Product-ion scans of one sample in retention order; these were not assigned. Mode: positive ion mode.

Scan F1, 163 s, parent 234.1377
m/e  height
95.085  961
100.042  529
105.033  577
111.043  841
112.048  457
113.061  577
125.095  529
127.073  697
129.059  481
132.077  529
134.068  505
143.072  481
147.040  577
150.103  505
151.072  529
153.119  553
155.070  1659
156.076  769
157.065  1009
161.089  481
167.051  673
173.081  2861
174.080  914
181.046  505
188.047  481
189.088  553
199.100  937
200.104  529
201.129  481
205.079  577
209.059  625
216.107  1226
217.106  9999
218.110  1490
223.066  577
226.094  673

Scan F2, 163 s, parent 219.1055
m/e  height
101.061  1359
105.035  2330
111.046  3933
112.050  1310
117.070  1165
118.082  1068
128.060  1602
129.055  1068
131.051  1214
131.085  1505
141.069  2087
143.105  1165
145.060  1699
146.041  1602
150.977  1116
155.069  7668
157.063  1796
159.077  4273
161.026  1262
165.096  1068
172.051  1310
173.079  9999
174.086  1214
175.075  1262
176.076  1310
183.098  1262
189.090  9659
190.098  2232
191.108  2572
194.119  1165
196.080  1359
199.065  1699
201.091  4369
202.095  1068
215.057  1068
217.105  6020

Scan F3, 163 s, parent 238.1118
m/e  height
93.071  1070
95.052  823
97.067  782
103.051  1235
105.035  1111
105.075  947
106.914  782
109.034  782
111.080  823
112.118  823
117.094  864
120.081  9999
121.087  987
122.091  864
126.138  823
135.081  864
137.022  947
139.116  1029
150.003  823
162.060  905
163.076  1235
166.088  1029
167.090  1276
173.061  1070
174.066  1029
175.063  947
188.085  1152
192.101  6542
193.103  1399
199.166  823
201.078  823
205.088  1111
219.099  2676
220.100  1235
227.090  1276
236.167  905

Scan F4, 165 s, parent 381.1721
m/e  height
103.054  5099
105.000  4903
109.110  4707
141.116  4707
147.061  4511
152.105  4312
156.109  5687
157.084  4511
175.079  5099
193.084  4116
215.076  4903
219.096  4511
228.122  4312
233.165  4511
233.962  4312
246.126  4707
248.134  4903
250.188  4707
258.056  5099
268.207  5295
281.940  5099
294.143  4312
295.016  4707
297.220  4312
307.216  4903
311.190  4707
318.310  4511
325.221  6275
339.373  4511
345.146  5491
347.147  4707
363.156  9999
365.179  4903
365.225  7059
379.157  8039
379.186  8623

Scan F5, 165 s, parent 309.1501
m/e  height
98.017  6388
121.041  6388
122.080  5555
125.097  5555
127.111  6111
139.048  6111
140.051  5833
157.072  6666
165.089  9999
170.054  6111
173.119  5277
177.008  5277
178.049  6666
180.071  6666
182.080  5555
189.161  6666
208.132  5277
209.120  7777
214.086  6666
219.147  7222
219.178  5833
222.031  6111
250.148  6944
253.129  5555
255.167  5277
264.238  5555
275.147  5833
275.194  5555
285.074  5277
291.134  5000
292.134  3888
293.118  6388
293.168  6111
307.152  6111

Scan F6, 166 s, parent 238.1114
m/e  height
91.053  630
95.044  656
102.046  525
103.053  3308
104.060  577
106.040  682
115.051  577
120.081  9999
121.082  1365
123.046  577
128.061  892
128.988  525
130.081  525
131.052  525
131.085  604
135.083  656
135.125  630
141.073  525
145.065  1260
149.077  709
157.058  525
163.079  735
166.087  2179
167.092  525
170.059  735
178.059  682
179.112  577
189.087  761
192.100  5590
193.107  1549
201.160  551
205.040  709
218.772  630
219.101  3596
219.209  551
223.090  577

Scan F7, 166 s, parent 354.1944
m/e  height
93.045  5207
95.048  4792
105.035  4165
108.002  5834
121.027  5626
149.028  4165
172.140  3957
187.083  4165
189.089  4792
189.129  3957
194.075  4165
209.065  4584
213.124  5626
234.062  5000
236.998  3957
238.073  3957
247.126  4376
259.137  4376
273.096  5415
275.141  4165
276.115  3957
286.193  5207
290.085  4792
293.134  3957
296.150  7707
296.747  5207
304.834  4165
306.192  4165
308.144  3957
311.108  4792
314.216  3957
319.045  5000
334.213  3957
336.179  9999
346.157  4584
352.178  6876

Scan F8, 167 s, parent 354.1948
m/e  height
93.045  3899
107.052  3727
110.045  3220
119.047  5253
120.084  3390
121.039  3390
121.065  3220
139.047  3727
162.070  3899
163.079  4746
180.066  4406
189.087  6440
191.111  3899
195.062  3220
205.092  2880
211.129  3899
215.068  4067
218.046  3220
231.093  3559
247.010  4067
258.094  4406
259.082  3220
273.119  3899
283.164  3559
287.136  3727
296.141  6947
308.088  3727
320.172  3220
336.178  5085
337.177  2712
338.147  3727
350.224  3220
352.179  9999
352.211  4238

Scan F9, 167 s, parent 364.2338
m/e  height
118.077  1395
125.071  1337
129.101  1686
145.050  1511
145.098  1337
158.137  1337
159.088  1395
164.074  1454
167.069  7499
168.074  2267
169.080  1570
196.066  1337
199.177  1919
201.073  1454
209.114  1454
215.847  1454
227.180  2267
233.062  1337
234.120  1395
239.057  1860
240.065  1395
241.089  1337
253.107  1395
256.142  1686
275.089  1570
283.093  1628
285.124  1454
297.107  1395
309.220  1395
319.699  1454
333.133  1860
335.104  2441
348.206  1395
355.231  1511
355.873  1454
364.230  9999

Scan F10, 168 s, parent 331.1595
m/e  height
105.033  5161
107.047  3486
128.063  1067
137.060  2883
142.051  1423
149.059  9999
149.092  1139
149.121  997
150.061  1352
151.077  3344
152.073  1282
153.072  1601
165.070  2170
173.093  1032
179.061  1103
181.061  1601
189.091  3274
195.078  1993
205.165  1282
207.099  1282
221.152  1139
223.077  2419
223.169  1388
227.110  1601
230.133  1957
253.120  1850
255.102  4128
281.106  1566
284.181  1317
285.109  5478
287.127  4128
288.128  1850
296.184  2099
298.200  1317
313.141  1531
331.164  1246

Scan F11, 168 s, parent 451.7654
m/e  height
120.077  3204
122.109  3719
123.042  5512
151.039  9999
176.083  3334
181.095  3334
185.095  4102
205.108  3076
210.087  3589
211.065  3204
211.149  4102
222.114  4102
231.071  4614
253.085  3719
292.180  3334
304.168  3076
318.094  3847
340.685  3461
340.718  3589
347.149  5640
360.215  3076
367.254  4102
370.116  3204
385.236  4102
390.236  3204
390.727  3334
399.229  4745
403.153  3076
403.222  4102
412.297  3076
421.185  8464
423.193  3461
428.720  3589
435.255  4487
436.142  3847
450.246  5257

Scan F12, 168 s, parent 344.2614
m/e  height
95.011  411
97.028  267
105.033  1848
106.038  370
108.018  390
109.928  257
110.035  595
111.049  246
120.076  246
123.005  287
125.095  380
133.105  287
138.033  503
140.046  554
145.051  657
153.056  349
155.071  575
162.199  246
163.075  3942
164.079  934
181.049  9999
182.053  2002
183.050  246
185.166  1139
192.074  257
199.060  1304
199.088  277
213.160  503
219.181  257
231.176  318
235.049  277
239.136  257
270.069  267
275.171  411
325.090  1806
327.094  442

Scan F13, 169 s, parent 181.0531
m/e  height
91.053  581
95.010  605
97.969  1235
101.952  460
108.023  557
110.035  339
114.033  460
119.038  823
123.008  533
123.077  629
125.057  1114
133.018  557
136.012  581
138.034  484
139.036  533
139.073  605
141.958  508
153.055  2614
154.054  581
161.059  508
165.045  629
166.069  605
171.063  1501
175.993  484
181.049  9999

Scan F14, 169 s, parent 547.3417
m/e  height
89.060  1058
117.090  1762
123.113  1058
133.085  8810
134.087  1366
137.057  1586
143.972  1014
147.074  1014
161.117  1058
170.051  1101
177.111  9999
178.119  1543
202.132  1014
207.112  1058
221.139  2775
223.150  1146
261.151  1014
265.163  4405
266.058  1014
268.082  1233
285.149  1233
309.195  2028
321.020  1233
327.202  1278
353.210  2423
365.142  1190
402.125  1058
415.253  1190
416.259  1498
459.273  1366
504.502  1146
524.240  1101
526.491  1146
526.990  1101
544.345  1366
545.203  2159

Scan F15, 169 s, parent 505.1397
m/e  height
98.975  5000
110.068  6498
132.098  5249
163.079  9752
165.124  6001
173.131  5249
188.071  6001
207.058  5499
209.082  5499
209.160  6251
219.093  5249
223.043  5249
236.071  5249
249.075  5000
254.117  6750
263.063  5499
263.176  5499
306.207  6001
309.098  5751
309.129  6498
309.175  5751
326.102  7003
327.133  7003
330.812  5499
333.094  5249
341.064  5499
362.229  6001
370.159  8501
403.678  5499
423.090  6251
427.449  6750
429.181  6251
451.262  6001
477.170  6251
502.119  9999
503.115  7749

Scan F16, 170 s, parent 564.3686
m/e  height
117.090  738
133.086  612
141.114  696
167.085  506
177.112  1245
178.115  822
181.086  506
221.136  822
235.133  548
237.007  612
239.115  548
249.110  654
267.185  612
283.180  569
309.188  844
320.151  822
323.142  801
326.174  548
328.200  612
332.209  569
337.105  1497
365.146  654
371.228  1033
376.725  527
397.247  759
415.711  591
459.279  781
462.212  612
477.873  654
481.690  527
503.298  675
514.776  569
518.482  569
547.333  9999
548.336  1750
549.335  1497

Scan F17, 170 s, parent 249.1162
m/e  height
91.057  3286
95.095  3560
105.069  4792
109.067  3149
115.054  9999
116.063  5614
120.085  3423
125.062  2875
128.061  5614
129.066  6024
130.076  3423
131.044  3560
132.054  3012
133.062  3423
141.071  6572
143.059  3423
143.087  3423
144.060  3149
161.055  6435
173.060  4518
175.075  3697
177.002  3697
187.076  7120
189.089  5340
191.020  3423
196.124  3149
199.067  5203
204.077  4929
216.072  3012
219.095  3149
220.907  3149
226.100  4244
231.030  3286
231.102  6846
233.074  3697
247.095  3012

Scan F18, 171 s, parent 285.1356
m/e  height
105.045  7712
105.074  6855
107.083  5714
112.082  6855
119.067  9999
121.026  6287
121.096  5714
135.081  7712
136.114  5998
139.055  8001
142.089  5998
161.094  5431
163.153  7428
167.032  5998
177.119  6287
179.077  5431
183.099  5431
193.156  6287
197.058  8285
201.031  6287
205.165  6855
214.028  5431
214.063  5431
230.136  5714
233.120  6855
243.231  5431
247.138  7428
252.171  7712
265.160  6855
267.042  5998
267.129  6855
268.115  5714
268.190  6287
277.014  5998
281.077  6571
283.146  9999

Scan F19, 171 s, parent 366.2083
m/e  height
103.057  1750
107.085  1750
120.081  3582
121.085  3667
124.056  2250
125.082  2332
132.100  2082
137.057  1666
149.094  1916
163.074  1750
195.109  2000
201.126  1666
207.111  6665
208.110  1750
211.172  1833
217.095  2082
219.134  2917
229.130  1916
235.108  9999
243.094  1666
253.119  1666
256.051  1666
257.194  1666
258.120  1916
293.165  1833
305.132  1666
309.168  3167
311.174  2167
314.102  1916
329.187  1833
330.185  2082
331.150  3332
331.182  2000
347.064  1916
348.173  1750
349.188  2917

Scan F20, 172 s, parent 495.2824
m/e  height
109.025  748
123.055  688
140.043  688
153.056  928
153.102  688
167.031  1407
181.051  9999
182.053  2005
199.060  3383
225.114  839
227.073  928
255.056  778
259.057  718
267.154  2335
277.315  839
285.071  928
285.122  748
293.142  688
294.146  808
297.143  1018
298.139  778
315.159  1078
317.109  778
325.087  1257
331.148  1048
336.077  748
337.111  1167
343.103  4909
394.237  718
421.219  778
439.992  778
477.209  1138
489.515  868
492.224  839
493.262  808
495.280  1677

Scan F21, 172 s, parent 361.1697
m/e  height
99.044  958
105.033  6166
119.049  1208
129.105  1083
137.063  2084
140.119  1166
147.117  1000
158.999  1000
161.064  1000
163.076  9999
163.165  1374
164.079  1958
167.064  1125
169.008  958
181.085  1083
182.111  1208
187.077  1875
189.095  1042
197.106  1000
205.094  958
221.161  1083
223.058  958
247.174  1916
248.171  1042
253.083  958
255.094  1042
258.079  1875
282.977  1125
283.074  1000
312.129  1042
317.130  1708
322.199  1208
323.161  1083
323.202  1291
327.169  1000
341.262  1000

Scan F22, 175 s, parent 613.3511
m/e  height
117.071  8182
131.035  6669
139.073  6669
139.106  6969
181.054  6669
182.056  7273
243.150  6669
245.129  7578
246.133  6669
251.067  6969
265.076  6969
266.006  7877
268.161  6969
309.787  8182
310.144  6969
317.084  8791
326.027  8182
327.151  8791
352.714  9090
353.177  6669
359.117  7877
369.217  8182
388.134  8182
455.305  9999
486.690  6969
504.953  7877
521.616  7877
535.697  6969
537.164  6969
562.420  7578
567.501  8791
574.590  8486
592.356  8486
607.664  9699
610.486  9999
611.267  7578

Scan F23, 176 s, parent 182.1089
m/e  height
107.070  1643
111.011  290
129.023  232
131.038  295
145.016  201
154.075  505
163.133  9999
164.136  1058
182.105  6005

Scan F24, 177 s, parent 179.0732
m/e  height
91.054  1672
101.096  1236
105.069  909
107.049  1564
107.071  5561
108.054  618
115.055  727
117.071  727
118.042  763
119.050  1672
119.089  800
128.057  1055
131.037  727
133.067  1418
135.180  982
136.048  1236
138.044  691
147.045  6035
148.048  873
149.024  945
149.055  691
152.014  763
154.076  1637
158.964  800
160.987  873
161.059  5888
161.094  873
163.074  800
163.132  9999
164.134  1382
169.059  836
172.059  1018
175.063  836

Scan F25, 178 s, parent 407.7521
m/e  height
125.072  565
128.104  357
129.101  1182
130.065  513
132.079  299
144.080  312
159.092  949
167.070  318
173.129  8296
174.132  689
199.177  357
201.123  9999
202.127  650
219.094  286
225.139  624
238.134  279
242.188  513
247.085  916
248.087  357
254.150  481
256.145  1813
259.106  1650
276.134  1150
284.139  812
285.142  383
307.688  364
314.207  1020
363.213  1144
363.723  286
364.226  689
365.227  293
366.217  338
367.216  461
373.185  1657
374.187  481
398.737  617

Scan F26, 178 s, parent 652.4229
m/e  height
128.095  648
129.105  540
133.084  864
153.053  518
173.093  540
175.098  756
177.112  1707
221.135  1123
265.165  1382
285.131  1728
309.191  626
324.144  562
331.160  562
337.105  2418
338.112  734
349.220  518
353.215  605
354.215  734
371.706  583
392.999  562
393.184  734
397.242  1102
427.116  540
441.268  648
451.760  583
493.137  518
512.114  518
563.699  518
591.779  518
592.351  713
614.329  562
619.861  691
635.384  9999
636.386  2593
637.391  1166
649.874  691

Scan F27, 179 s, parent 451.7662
m/e  height
100.076  2833
120.079  1889
128.106  2166
129.117  1611
173.129  8609
174.133  2556
185.095  3500
201.123  8275
202.126  1666
205.119  1444
209.140  2166
219.132  3778
237.136  5221
238.915  1722
246.136  1444
254.161  7775
256.111  1722
272.151  2056
278.060  1500
285.117  1722
291.114  2166
293.132  1722
306.154  1833
328.703  1444
349.707  2277
351.218  2444
351.698  9999
352.198  2333
352.700  2500
372.230  3554
372.720  2500
384.199  1556
386.722  1556
401.225  1556
449.175  1556
450.175  1889

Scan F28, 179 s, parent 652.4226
m/e  height
100.111  2214
125.095  1714
130.033  1571
133.086  2857
137.055  1643
147.042  2927
174.076  1785
175.113  1857
201.121  1714
215.097  1857
215.143  1643
221.136  1714
244.119  1714
246.167  1785
251.127  1714
253.157  2071
266.165  1714
285.161  1857
297.192  1643
309.195  2429
313.113  1643
337.102  9999
339.169  2071
369.223  2286
382.070  1714
393.188  1785
452.107  1643
467.124  1928
483.729  1643
515.309  1714
575.820  1857
576.933  1785
577.216  1928
635.379  8926
636.400  5212
637.391  2642

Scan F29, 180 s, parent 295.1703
m/e  height
93.043  2597
94.047  2597
95.088  3248
98.065  2597
103.051  5067
105.074  3376
107.089  3248
114.101  2988
119.086  3376
121.042  2727
131.086  2857
139.050  9999
139.116  3766
157.079  2988
158.996  5195
161.135  2988
163.140  2727
168.140  2857
177.004  3507
177.064  2857
177.167  5326
179.144  8052
182.099  3638
184.058  3507
187.119  3376
187.147  6886
198.109  2857
203.111  2988
205.158  8314
208.175  2988
212.086  2857
224.119  3118
237.145  3118
257.246  2727
272.184  2727
280.187  3376

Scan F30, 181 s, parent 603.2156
m/e  height
107.054  3381
130.081  3946
167.068  6480
177.993  3662
192.038  3662
197.079  7606
205.088  4368
209.078  4086
209.114  3662
210.093  3521
211.132  3381
212.130  3521
252.983  4086
275.065  3662
276.060  3381
295.156  3381
319.117  5213
331.116  4931
345.033  3381
365.136  3381
392.108  3662
401.149  3381
432.710  3803
441.243  5213
441.314  4086
509.669  3662
510.675  3662
516.953  3521
519.167  9717
519.671  9999
564.090  3662
597.016  3381
600.213  5635
600.687  5776
600.928  3803
601.203  5213

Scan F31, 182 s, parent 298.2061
m/e  height
105.069  1108
106.032  721
107.050  748
107.085  1598
111.079  928
117.068  902
121.103  2680
125.062  1289
129.070  825
131.092  825
133.103  721
137.092  696
147.116  3195
149.102  799
159.114  850
161.132  799
163.110  928
165.126  5126
166.135  696
175.147  850
177.128  928
177.162  1675
179.144  799
185.132  1649
187.148  3274
188.147  876
194.154  980
203.138  1468
205.157  3762
206.160  825
222.151  953
223.167  1417
240.159  9999
241.165  876
257.245  876
280.189  1468

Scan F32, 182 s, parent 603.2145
m/e  height
147.047  1358
152.115  1543
153.026  1481
162.098  1358
189.222  1667
205.091  1481
206.084  1481
209.043  7035
217.080  1975
222.070  1420
225.028  1420
227.060  4260
228.134  1481
235.093  2407
237.114  1420
242.119  1543
245.070  4939
263.078  2839
264.087  2160
265.104  3580
266.112  2407
267.119  1481
291.120  2098
307.146  1975
319.113  2344
322.846  1667
330.107  1728
343.156  1420
365.133  1975
415.161  9999
440.146  1420
489.651  1543
554.315  1914
568.311  1543
596.991  1420
601.450  1852

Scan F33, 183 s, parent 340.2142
m/e  height
91.055  931
99.081  690
105.033  1897
111.078  759
121.101  965
133.085  3759
139.073  828
155.098  3034
161.061  1345
163.076  7446
166.061  724
169.088  862
177.111  828
199.126  1689
211.098  793
213.115  1069
219.093  724
221.135  1138
223.132  1207
228.125  1483
229.091  759
230.136  724
242.156  759
243.153  897
244.112  862
250.112  862
266.165  793
290.071  897
295.225  759
303.069  931
320.174  828
323.182  1138
324.221  1413
325.213  862
338.109  4758
338.194  9999

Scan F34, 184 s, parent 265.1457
m/e  height
99.044  2418
115.055  5716
115.082  2637
117.068  2527
130.038  2308
144.041  2637
145.067  2308
148.045  2637
156.059  3076
160.991  4286
163.079  2197
163.117  2418
173.059  2308
173.130  2527
189.096  2308
189.854  2858
190.068  2746
196.991  2308
203.068  5493
205.084  3956
207.139  2637
209.115  9122
211.129  2418
217.083  5384
225.153  2308
227.059  3517
231.138  2527
233.159  2858
245.068  2418
246.129  3406
247.082  2527
247.241  3188
249.107  4286
249.150  9999
262.151  2746
263.143  2746

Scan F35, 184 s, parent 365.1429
m/e  height
94.066  6998
121.063  6333
133.030  6333
138.022  7333
158.122  7333
173.122  7333
177.055  6668
184.139  6668
199.093  7663
199.126  9999
202.047  6668
202.114  9334
203.065  6333
206.120  9664
207.115  6333
234.041  7663
243.097  7333
258.139  6333
266.175  9334
270.167  7663
276.194  7998
284.205  7333
301.044  6333
310.235  6668
330.204  6333
342.078  7663
345.037  7663
345.150  5667
350.134  6668
362.191  7998
362.217  6668
363.174  5332

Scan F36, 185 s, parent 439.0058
m/e  height
120.082  9999
129.104  5217
138.095  3044
147.119  2934
157.062  2826
173.089  3044
185.118  5327
197.161  2609
199.070  6087
213.078  2609
226.083  2934
227.073  2934
245.126  2826
249.082  6628
259.108  2826
266.055  2609
274.109  4457
307.100  2826
325.119  2716
326.080  2826
335.201  2609
353.224  2609
358.699  2826
367.081  3369
374.909  2934
391.231  2934
405.706  3151
407.197  2609
429.980  3151
434.267  3369
434.499  3586
435.864  2934
436.243  3696
437.023  3044
437.413  2934

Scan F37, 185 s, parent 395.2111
m/e  height
110.039  4799
113.004  3799
133.087  4000
135.079  4000
141.024  6401
148.081  4799
159.079  4401
162.062  6802
180.135  4200
195.109  4401
197.053  5598
225.126  4598
231.099  3799
233.120  4200
234.172  5598
235.129  3799
246.126  4598
252.086  4598
255.030  4000
265.099  4598
279.173  4200
287.129  4000
317.107  3401
319.084  6802
319.155  4598
337.047  4799
345.070  5200
352.163  4401
355.884  5000
371.066  4799
377.165  5000
379.253  4401
393.119  2600
393.182  9999

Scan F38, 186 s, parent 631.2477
m/e  height
107.049  5802
120.080  3546
123.055  4354
133.064  9674
142.070  4032
159.119  3709
162.075  3869
184.071  3869
226.160  3869
229.052  4837
229.161  4354
235.070  3709
240.093  4192
252.866  4837
253.176  3709
270.094  4192
297.149  3869
299.174  5322
311.153  4032
315.156  4354
316.161  6447
316.200  3709
317.170  5645
318.101  3709
323.165  4192
381.208  3709
439.991  3869
456.676  3869
488.595  4032
502.204  3709
588.119  5322
593.319  3709
628.723  9999
629.258  3869
629.346  3869
629.746  4514

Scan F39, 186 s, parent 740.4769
m/e  height
129.105  4940
133.086  4587
177.118  5648
191.122  2588
195.087  2706
197.170  2824
218.102  2588
219.099  2588
221.142  4235
234.086  2824
252.048  2706
261.160  2588
275.128  2940
324.162  2824
353.110  2588
353.215  2588
368.160  2940
383.140  3294
409.220  4351
430.752  3058
450.265  2588
456.247  2824
469.301  2940
478.152  2940
534.344  3883
538.932  3058
541.234  2940
571.772  2824
619.262  2824
633.950  2824
658.290  2706
723.431  9999
724.437  7173
725.447  3647
737.088  3176
738.303  3294

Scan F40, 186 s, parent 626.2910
m/e  height
106.050  854
107.049  6298
113.948  818
115.043  1282
121.069  854
129.098  818
133.065  4091
137.061  997
149.054  1174
161.056  818
165.091  1566
166.115  1067
167.072  854
187.102  818
191.108  1210
197.120  997
222.073  818
245.194  818
279.138  1459
281.148  1317
283.156  1032
297.147  3593
298.149  1708
315.158  9999
316.164  5126
341.133  818
342.187  854
353.099  818
365.130  854
374.217  925
513.005  890
561.793  925
562.218  854
586.779  961
623.137  1032
623.296  1032

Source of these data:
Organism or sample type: Homo sapiens
Instrument: maXis
Study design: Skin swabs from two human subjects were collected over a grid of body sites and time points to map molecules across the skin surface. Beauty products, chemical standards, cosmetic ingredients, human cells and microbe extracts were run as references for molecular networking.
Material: skin swab
Study: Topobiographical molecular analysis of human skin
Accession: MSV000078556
